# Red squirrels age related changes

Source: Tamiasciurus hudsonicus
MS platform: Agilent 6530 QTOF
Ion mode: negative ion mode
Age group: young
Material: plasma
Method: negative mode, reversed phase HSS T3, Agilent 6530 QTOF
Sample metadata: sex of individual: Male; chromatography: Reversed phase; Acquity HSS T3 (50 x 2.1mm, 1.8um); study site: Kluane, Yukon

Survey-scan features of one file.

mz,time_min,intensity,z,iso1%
437.191,22.65,4.2e3,-,-
383.259,22.65,3.9e3,-,-
365.247,22.65,3.6e3,-,-
693.410,22.65,2.7e3,-,-
431.172,22.65,2.4e3,-,-
382.263,22.65,2.2e3,-,-
420.118,22.65,2.0e3,-,-
594.374,22.65,1.8e3,1,52
505.179,22.65,1.8e3,-,-
492.324,22.65,1.7e3,-,-
455.150,22.65,1.6e3,-,-
451.147,22.65,1.6e3,-,-
441.127,22.65,1.6e3,-,-
461.323,22.65,1.3e3,-,-
648.363,22.65,1.3e3,-,-
686.367,22.66,3.2e3,-,-
449.149,22.66,3.2e3,-,-
687.377,22.66,2.8e3,-,-
430.145,22.66,2.4e3,-,-
949.631,22.66,1.6e3,-,-
670.399,22.66,1.3e3,1,58
618.379,22.66,1.2e3,-,-
892.569,22.67,7.0e3,1,45
474.173,22.67,6.2e3,1,33
640.296,22.67,3.3e3,-,-
325.274,22.67,3.1e3,-,-
987.627,22.67,2.8e3,1,46
986.616,22.67,2.7e3,-,-
744.371,22.67,2.7e3,-,-
488.152,22.67,2.6e3,1,46
373.310,22.67,2.1e3,-,-
913.585,22.67,1.7e3,1,76
882.539,22.67,1.5e3,-,-
657.511,22.68,4.6e3,1,48
401.290,22.68,3.5e3,-,-
562.339,22.68,1.5e3,-,-
285.244,22.68,1.2e3,-,-
959.597,22.68,1.2e3,-,-
705.368,22.69,6.9e3,1,50
355.285,22.69,2.5e3,-,-
